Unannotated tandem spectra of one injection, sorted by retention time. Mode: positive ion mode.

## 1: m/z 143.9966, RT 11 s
mz,intensity
78.9972,3
83.9298,2
84.9378,2
84.9597,100
97.0076,14
102.0130,2
102.9483,2
102.9700,17
120.0234,38
120.9807,4
121.0267,2
121.9659,6
122.0191,54
125.9643,2

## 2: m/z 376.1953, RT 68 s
mz,intensity
67.0055,3
70.9712,3
95.9805,4
107.0607,3
188.0420,13
214.0599,5
271.7401,4
376.1953,100

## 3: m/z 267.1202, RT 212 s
mz,intensity
84.0807,11
87.0152,5
99.0438,6
122.0368,5
138.1285,5
170.1103,5
204.1754,7
262.9794,5
267.1197,100

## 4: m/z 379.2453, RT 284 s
mz,intensity
76.9009,7
225.1638,12
361.2862,11
379.2449,100

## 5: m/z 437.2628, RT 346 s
mz,intensity
71.0661,2
188.8378,3
233.1449,3
359.0420,3
437.2625,100

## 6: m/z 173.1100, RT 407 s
mz,intensity
90.9032,8
98.9838,6
122.0191,4
125.9606,3
131.9297,16
148.9769,6
149.9403,44
150.0140,7
173.1070,100

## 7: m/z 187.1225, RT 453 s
mz,intensity
62.0854,3
68.9700,3
88.0215,22
91.0540,3
122.9641,8
187.1227,100

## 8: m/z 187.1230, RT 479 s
mz,intensity
88.0215,20
122.9645,10
187.1223,100

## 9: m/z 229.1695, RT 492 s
mz,intensity
172.0095,5
229.1694,100

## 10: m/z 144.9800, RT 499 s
mz,intensity
62.9294,20
103.9553,14
120.9646,2
121.9660,100
144.9819,4

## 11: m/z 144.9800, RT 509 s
mz,intensity
62.9293,20
103.9554,14
120.9648,2
121.9660,100
144.9821,3

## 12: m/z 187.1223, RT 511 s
mz,intensity
83.0856,1
88.0215,10
122.9642,10
154.9530,2
187.1225,100

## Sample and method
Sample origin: Rattus
Acquired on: Q Exactive
Preparation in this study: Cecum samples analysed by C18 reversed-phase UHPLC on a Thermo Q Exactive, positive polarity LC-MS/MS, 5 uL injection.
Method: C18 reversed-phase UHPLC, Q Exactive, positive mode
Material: cecum
Title: SEED - Rat Cecum
MassIVE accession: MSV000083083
